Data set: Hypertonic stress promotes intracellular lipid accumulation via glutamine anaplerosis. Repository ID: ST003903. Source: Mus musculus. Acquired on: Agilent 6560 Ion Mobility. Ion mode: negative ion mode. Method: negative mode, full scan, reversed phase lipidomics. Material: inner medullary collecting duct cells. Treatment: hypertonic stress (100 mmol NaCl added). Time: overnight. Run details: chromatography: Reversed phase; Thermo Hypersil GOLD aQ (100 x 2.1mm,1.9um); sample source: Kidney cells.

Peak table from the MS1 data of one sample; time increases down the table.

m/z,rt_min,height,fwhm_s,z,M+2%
979.0628,18.27,1.1e4,445,-,-
1009.0656,18.27,1.1e4,430,-,-
944.9408,18.29,2.4e4,131,-,-
687.0385,18.29,1.4e4,450,-,-
1001.0618,18.31,1.1e4,427,-,-
1075.0675,18.31,9.8e3,387,-,-
238.9945,18.31,9.6e3,18,-,-
739.0429,18.32,1.4e4,447,-,-
969.0615,18.32,1.3e4,439,-,-
219.0036,18.32,1.2e4,31,-,-
1095.0711,18.32,1.0e4,381,-,-
1141.0777,18.32,8.6e3,321,-,-
1181.0786,18.32,8.2e3,39,-,-
459.2278,18.32,7.8e3,18,-,-
561.0278,18.34,1.6e4,448,-,-
1044.9342,18.34,1.4e4,274,-,-
653.0363,18.34,1.4e4,447,-,-
937.0590,18.34,1.2e4,444,-,-
1055.0706,18.34,9.7e3,390,-,-
170.9877,18.34,8.0e3,7,-,-
503.0206,18.36,1.5e4,339,-,-
241.0079,18.36,1.4e4,19,-,-
231.0039,18.36,1.3e4,123,-,-
205.0063,18.36,8.2e3,16,-,-
1163.0768,18.36,8.1e3,268,-,-
677.0357,18.37,1.6e4,447,-,-
304.9975,18.37,1.5e4,17,-,-
767.0464,18.37,1.3e4,451,-,-
283.0057,18.37,1.3e4,13,-,-
305.0205,18.37,1.2e4,17,-,-
292.9999,18.37,1.2e4,29,-,-
212.9969,18.37,1.1e4,28,-,-
295.0014,18.39,1.4e4,46,-,-
1023.0667,18.39,9.9e3,439,-,-
200.9987,18.39,7.9e3,12,-,-
1057.0680,18.41,1.0e4,391,-,-
1097.0730,18.41,9.3e3,363,-,-
717.7461,18.41,8.5e3,33,-,-
280.9996,18.42,1.9e4,283,-,-
242.9911,18.42,1.6e4,11,-,-
329.0050,18.42,1.6e4,416,-,-
1375.9631,18.42,1.5e4,28,1,-
891.0553,18.42,1.2e4,443,-,-
260.9954,18.42,1.1e4,11,-,-
1125.0757,18.42,8.9e3,354,-,-
1161.0786,18.42,8.6e3,83,-,-
266.9989,18.44,1.4e4,33,-,-
927.9486,18.44,1.0e4,24,-,-
1069.0708,18.44,1.0e4,386,-,-
265.0088,18.44,9.4e3,9,-,-
1081.0706,18.44,9.3e3,381,-,-
1183.0811,18.44,8.2e3,17,-,-
427.0156,18.46,1.5e4,230,-,-
903.0565,18.46,1.2e4,454,-,-
271.0177,18.46,9.8e3,13,-,-
166.9939,18.46,9.5e3,30,-,-
178.9945,18.46,8.5e3,24,-,-
337.0070,18.47,1.6e4,36,-,-
273.0085,18.47,1.4e4,32,-,-
881.0550,18.47,1.3e4,455,-,-
957.0600,18.47,1.1e4,455,-,-
207.0054,18.47,9.3e3,18,-,-
1155.0804,18.47,7.8e3,35,-,-
369.0079,18.49,1.7e4,20,-,-
661.0354,18.49,1.5e4,444,-,-
593.0308,18.49,1.5e4,448,-,-
459.0179,18.49,1.4e4,448,-,-
977.0627,18.49,1.1e4,441,-,-
252.9909,18.49,1.0e4,36,-,-
1139.0764,18.49,8.7e3,319,-,-
369.0016,18.51,1.7e4,8,-,-
467.0168,18.51,1.6e4,447,-,-
1019.0648,18.51,1.1e4,435,-,-
501.0222,18.52,1.6e4,261,-,-
241.0048,18.52,1.2e4,13,-,-
1442.0149,18.52,1.1e4,23,1,-
257.1755,18.52,8.7e3,15,-,-
673.0368,18.54,1.5e4,447,-,-
901.0557,18.54,1.3e4,450,-,-
202.9958,18.54,7.7e3,11,-,-
831.0508,18.56,1.3e4,494,-,-
305.0076,18.61,1.5e4,18,-,-
473.0185,18.61,1.4e4,9,-,-
218.9964,18.62,1.2e4,6,-,-
213.0001,18.62,9.3e3,8,-,-
1443.0285,18.62,7.7e3,8,-,-
244.9953,18.64,1.4e4,8,-,-
241.0059,18.67,1.3e4,17,-,-
313.2381,18.67,9.2e3,44,-,-
373.1865,18.67,8.0e3,18,-,-
303.0040,18.69,1.4e4,67,-,-
270.9972,18.69,1.1e4,5,-,-
111.0452,18.69,9.1e3,15,-,-
178.9946,18.69,8.6e3,6,-,-
729.0414,18.70,1.5e4,446,-,-
987.0614,18.70,1.1e4,441,-,-
214.9940,18.70,8.8e3,7,-,-
251.0026,18.72,1.1e4,32,-,-
307.0033,18.74,2.0e4,440,-,-
244.9860,18.74,1.5e4,9,-,-
747.0436,18.74,1.4e4,448,-,-
567.0258,18.74,1.4e4,396,-,-
455.0156,18.75,2.0e4,445,-,-
276.9965,18.77,1.8e4,118,-,-
238.9951,18.77,8.8e3,11,-,-
745.7795,18.77,8.6e3,20,-,-
403.0124,18.79,1.6e4,358,-,-
369.0343,18.79,1.2e4,16,-,-
311.0039,18.79,1.2e4,151,-,-
1194.9235,18.79,1.1e4,273,-,-
229.0077,18.79,9.8e3,105,-,-
242.9911,18.80,1.7e4,29,-,-
581.0255,18.80,1.6e4,308,-,-
835.0512,18.80,1.3e4,455,-,-
242.9875,18.82,1.6e4,9,-,-
751.0439,18.82,1.4e4,452,-,-
317.0035,18.84,1.7e4,318,-,-
299.0003,18.84,1.7e4,195,-,-
295.0014,18.84,1.4e4,51,-,-
207.0053,18.84,8.7e3,20,-,-
299.1495,18.84,8.4e3,14,-,-
1169.0803,18.84,8.0e3,151,-,-
1179.0806,18.84,8.0e3,22,-,-
387.0145,18.85,1.8e4,222,-,-
471.0171,18.85,1.5e4,448,-,-
252.9909,18.85,1.3e4,252,-,-
260.9997,18.85,1.1e4,53,-,-
186.9995,18.85,1.1e4,403,-,-
214.9959,18.85,1.1e4,92,-,-
487.0198,18.87,2.1e4,446,-,-
451.0163,18.87,1.7e4,294,-,-
637.0334,18.87,1.4e4,447,-,-
507.0220,18.87,1.4e4,449,-,-
393.0103,18.87,1.3e4,284,-,-
266.9880,18.87,1.3e4,7,-,-
913.0581,18.87,1.2e4,446,-,-
666.5097,18.87,7.9e3,35,-,-
515.0219,18.89,1.8e4,447,-,-
781.0459,18.89,1.3e4,449,-,-
257.1389,18.89,8.5e3,20,-,-
215.1283,18.89,8.2e3,4,-,-
299.1855,18.89,7.7e3,7,-,-
327.0020,18.90,1.4e4,165,-,-
293.0002,18.90,1.3e4,24,-,-
877.0548,18.90,1.3e4,451,-,-
1045.0645,18.90,1.0e4,435,-,-
270.9971,18.92,1.1e4,9,-,-
271.0173,18.92,9.1e3,7,-,-
491.0191,18.94,1.4e4,263,-,-
571.0283,18.94,1.4e4,452,-,-
271.0037,18.94,1.1e4,21,-,-
435.0139,18.95,1.6e4,444,-,-
345.0064,18.95,1.6e4,295,-,-
651.0341,18.95,1.5e4,449,-,-
244.9959,18.95,1.5e4,41,-,-
222.9990,18.95,1.1e4,223,-,-
1021.0663,18.95,1.1e4,394,-,-
1053.0689,18.95,1.0e4,388,-,-
793.0470,18.97,1.4e4,447,-,-
304.9965,18.97,1.3e4,6,-,-
449.0164,18.99,1.6e4,446,-,-
1201.0864,18.99,8.0e3,8,-,-
607.0324,19.00,1.5e4,450,-,-
787.0465,19.00,1.4e4,447,-,-
369.0034,19.02,1.8e4,44,-,-
537.0227,19.02,1.7e4,445,-,-
623.0330,19.02,1.5e4,452,-,-
625.0331,19.02,1.5e4,449,-,-
573.0279,19.02,1.5e4,448,-,-
305.0035,19.02,1.5e4,8,-,-
273.0090,19.02,1.4e4,46,-,-
234.9997,19.02,1.1e4,283,-,-
1167.0782,19.02,8.3e3,186,-,-
579.0282,19.04,1.7e4,443,-,-
819.0492,19.04,1.3e4,439,-,-
232.9853,19.04,1.0e4,125,-,-
257.1391,19.04,8.1e3,6,-,-
319.0025,19.05,2.2e4,450,-,-
363.0086,19.05,1.9e4,448,-,-
264.9911,19.05,1.5e4,93,-,-
517.0209,19.05,1.5e4,447,-,-
827.0498,19.05,1.3e4,450,-,-
243.0045,19.05,1.1e4,6,-,-
309.0002,19.07,2.3e4,448,-,-
493.0216,19.07,1.5e4,448,-,-
841.0505,19.07,1.3e4,448,-,-
267.0057,19.07,1.1e4,7,-,-
1037.0672,19.07,9.8e3,395,-,-
1426.9836,19.07,7.9e3,18,-,-
665.0363,19.09,1.5e4,447,-,-
649.0339,19.09,1.3e4,453,-,-
879.0547,19.10,1.2e4,451,-,-
417.0132,19.12,1.7e4,442,-,-
1179.0780,19.12,7.8e3,226,-,-
1406.0036,19.14,1.9e4,30,1,-
367.0094,19.14,1.5e4,243,-,-
254.9875,19.14,1.5e4,17,-,-
703.0408,19.14,1.4e4,448,-,-
266.9995,19.14,1.3e4,28,-,-
218.9881,19.14,1.2e4,36,-,-
272.9964,19.14,1.2e4,8,-,-
1115.0734,19.14,1.0e4,384,-,-
1199.0855,19.14,7.9e3,16,-,-
533.0236,19.15,1.5e4,251,-,-
887.0545,19.15,1.2e4,445,-,-
305.0205,19.17,1.2e4,26,-,-
399.0118,19.19,1.7e4,368,-,-
473.0149,19.19,1.7e4,447,-,-
815.0495,19.19,1.3e4,392,-,-
111.0451,19.19,8.7e3,21,-,-
202.9947,19.19,8.1e3,38,-,-
178.9946,19.19,8.1e3,31,-,-
403.1970,19.19,7.9e3,12,-,-
609.0310,19.20,1.5e4,448,-,-
263.0024,19.20,1.4e4,128,-,-
1175.0695,19.20,1.2e4,31,-,-
369.0338,19.20,1.1e4,24,-,-
1005.0642,19.20,1.1e4,399,-,-
1174.0496,19.20,8.4e3,5,-,-
353.0082,19.22,1.6e4,249,-,-
207.0005,19.22,9.0e3,20,-,-
489.2720,19.22,7.9e3,27,-,-
395.0096,19.24,1.7e4,430,-,-
254.9930,19.24,1.5e4,19,-,-
303.0037,19.24,1.4e4,82,-,-
803.0483,19.24,1.3e4,451,-,-
170.9876,19.24,7.8e3,33,-,-
551.0266,19.25,1.7e4,447,-,-
833.0507,19.25,1.3e4,437,-,-
1041.0678,19.25,1.0e4,384,-,-
243.1234,19.25,8.2e3,8,-,-
267.0055,19.29,1.1e4,12,-,-
1039.0677,19.29,1.0e4,397,-,-
127.0400,19.29,8.5e3,24,-,-
204.9910,19.30,1.9e4,290,-,-
359.0028,19.30,1.9e4,444,-,-
1165.0779,19.32,8.3e3,165,-,-
200.9992,19.32,7.8e3,10,-,-
433.0144,19.34,2.0e4,412,-,-
619.0309,19.34,1.6e4,443,-,-
431.2284,19.34,8.3e3,65,-,-
759.0433,19.35,1.4e4,438,-,-
825.0496,19.35,1.3e4,451,-,-
347.0100,19.35,1.2e4,12,-,-
373.1863,19.35,9.2e3,30,-,-
351.0073,19.37,2.3e4,448,-,-
431.0133,19.37,1.7e4,295,-,-
257.1755,19.37,8.7e3,23,-,-
1123.0743,19.37,8.6e3,361,-,-
247.0001,19.45,1.7e4,294,-,-
305.0061,19.45,1.4e4,12,-,-
218.9971,19.47,1.0e4,10,-,-
397.0129,19.48,1.7e4,443,-,-
745.0405,19.48,1.3e4,450,-,-
232.9984,19.50,1.0e4,7,-,-
1059.0667,19.50,9.8e3,400,-,-
379.0095,19.52,1.5e4,451,-,-
845.0510,19.52,1.2e4,444,-,-
994.9370,19.53,1.5e4,276,-,-
521.0228,19.53,1.4e4,451,-,-
441.0119,19.55,1.5e4,447,-,-
671.0376,19.55,1.4e4,449,-,-
765.0449,19.55,1.3e4,449,-,-
228.9911,19.55,1.2e4,282,-,-
921.0583,19.55,1.2e4,336,-,-
211.0000,19.55,9.8e3,286,-,-
1079.0697,19.55,9.6e3,387,-,-
1161.0768,19.55,8.6e3,195,-,-
209.0032,19.57,1.3e4,492,-,-
176.9982,19.57,1.2e4,324,-,-
212.9979,19.57,1.1e4,131,-,-
1181.0801,19.57,8.2e3,100,-,-
429.0163,19.58,1.5e4,448,-,-
383.0120,19.60,2.0e4,445,-,-
483.0189,19.60,1.7e4,140,-,-
597.0291,19.60,1.6e4,448,-,-
443.0162,19.60,1.5e4,346,-,-
631.0303,19.60,1.4e4,305,-,-
200.9990,19.60,8.1e3,6,-,-
457.0163,19.62,1.5e4,282,-,-
242.9877,19.62,1.5e4,12,-,-
292.9974,19.62,1.2e4,53,-,-
313.2382,19.62,8.5e3,35,-,-
283.0036,19.63,1.5e4,102,-,-
425.0129,19.63,1.4e4,450,-,-
304.9968,19.63,1.4e4,6,-,-
271.0179,19.63,8.7e3,16,-,-
336.9990,19.65,1.5e4,11,-,-
337.0276,19.65,1.4e4,13,-,-
401.0097,19.67,2.0e4,292,-,-
419.0141,19.67,1.7e4,245,-,-
439.0140,19.67,1.5e4,434,-,-
199.0003,19.67,1.0e4,274,-,-
333.0088,19.68,1.7e4,449,-,-
1117.0730,19.68,9.8e3,387,-,-
299.1857,19.68,8.1e3,23,-,-
421.1881,19.70,1.9e4,403,-,-
242.9898,19.72,1.8e4,34,-,-
321.0051,19.72,1.6e4,11,-,-
777.0451,19.72,1.3e4,454,-,-
305.0055,19.72,1.3e4,8,-,-
272.9965,19.72,1.2e4,9,-,-
200.9998,19.72,8.2e3,16,-,-
301.0046,19.73,1.8e4,449,-,-
385.0111,19.73,1.6e4,447,-,-
463.0173,19.73,1.6e4,448,-,-
325.0017,19.73,1.6e4,415,-,-
244.9960,19.73,1.3e4,15,-,-
231.0044,19.75,1.4e4,19,-,-
389.0099,19.77,1.6e4,453,-,-
1177.0777,19.77,8.5e3,208,-,-
479.0212,19.78,1.6e4,318,-,-
154.9931,19.78,8.1e3,15,-,-
369.0047,19.80,1.8e4,82,-,-
297.0017,19.80,1.5e4,190,-,-
907.0569,19.80,1.2e4,450,-,-
250.9947,19.80,1.2e4,7,-,-
260.9985,19.80,1.1e4,49,-,-
1432.0329,19.80,7.9e3,22,-,-
294.9967,19.82,1.2e4,10,-,-
251.0100,19.82,1.1e4,7,-,-
666.5097,19.82,8.7e3,181,-,-
236.9970,19.83,1.8e4,294,-,-
371.0098,19.83,1.6e4,446,-,-
245.0014,19.83,1.5e4,22,-,-
305.0203,19.83,1.3e4,14,-,-
427.0153,19.85,1.5e4,217,-,-
1155.0792,19.85,8.3e3,214,-,-
377.0092,19.87,1.6e4,448,-,-
266.9989,19.87,1.3e4,15,-,-
975.0621,19.87,1.1e4,443,-,-
535.0230,19.88,1.5e4,451,-,-
337.0087,19.88,1.4e4,6,-,-
1187.0826,19.88,7.9e3,109,-,-
265.0088,19.92,1.1e4,66,-,-
260.9997,19.92,1.1e4,20,-,-
1087.0702,19.92,9.6e3,388,-,-
238.9950,19.92,9.0e3,34,-,-
304.9970,19.93,1.5e4,14,-,-
251.0025,19.95,1.2e4,79,-,-
205.0069,19.95,8.6e3,23,-,-
1191.0800,19.95,7.7e3,72,-,-
226.9968,19.97,1.9e4,305,-,-
475.0193,19.97,1.6e4,388,-,-
254.9882,19.97,1.4e4,9,-,-
789.0469,19.97,1.4e4,454,-,-
292.9985,19.97,1.3e4,46,-,-
336.9989,19.98,1.4e4,8,-,-
230.9879,19.98,1.4e4,16,-,-
985.0623,19.98,1.1e4,440,-,-
178.9944,19.98,8.6e3,37,-,-
239.0113,19.98,7.9e3,15,-,-
1091.0695,20.00,1.0e4,373,-,-
162.9979,20.00,8.0e3,22,-,-
255.0056,20.02,1.1e4,8,-,-
233.0041,20.02,9.8e3,43,-,-
271.0173,20.02,8.0e3,7,-,-
337.0276,20.03,1.4e4,8,-,-
218.9882,20.03,1.2e4,43,-,-
1209.0807,20.03,7.7e3,44,-,-
323.0101,20.05,2.3e4,292,-,-
291.0062,20.08,2.4e4,451,-,-
405.0149,20.08,2.2e4,400,-,-
305.0049,20.08,1.4e4,21,-,-
260.9951,20.08,9.8e3,9,-,-
170.9877,20.08,9.0e3,215,-,-
202.9944,20.08,8.2e3,5,-,-
219.0039,20.10,1.1e4,43,-,-
693.0380,20.11,1.7e4,437,-,-
201.1130,20.11,1.1e4,278,-,-
501.0214,20.13,1.6e4,196,-,-
154.9931,20.13,9.1e3,57,-,-
681.0352,20.15,1.4e4,448,-,-
231.0038,20.15,1.2e4,16,-,-
489.2715,20.15,7.9e3,38,-,-
264.9971,20.20,1.2e4,7,-,-
218.9958,20.21,9.8e3,9,-,-
1173.0809,20.23,8.0e3,81,-,-
241.0071,20.25,1.5e4,69,-,-
295.0019,20.25,1.4e4,53,-,-
218.9886,20.25,1.1e4,8,-,-
166.9939,20.25,9.7e3,133,-,-
293.0009,20.26,1.0e4,7,-,-
244.9964,20.30,1.5e4,51,-,-
264.9913,20.30,1.3e4,15,-,-
337.0072,20.31,1.4e4,25,-,-
266.9994,20.31,1.2e4,21,-,-
497.0218,20.33,1.8e4,444,-,-
273.0095,20.33,1.5e4,65,-,-
255.0051,20.33,1.2e4,10,-,-
200.9992,20.33,8.0e3,24,-,-
953.0606,20.35,1.1e4,438,-,-
202.9949,20.35,7.9e3,41,-,-
238.9950,20.35,7.7e3,8,-,-
220.9851,20.36,1.1e4,246,-,-
257.1755,20.36,8.4e3,51,-,-
465.0181,20.38,1.8e4,447,-,-
271.0040,20.38,1.1e4,25,-,-
1244.9203,20.38,7.8e3,98,-,-
1013.0643,20.40,1.2e4,389,-,-
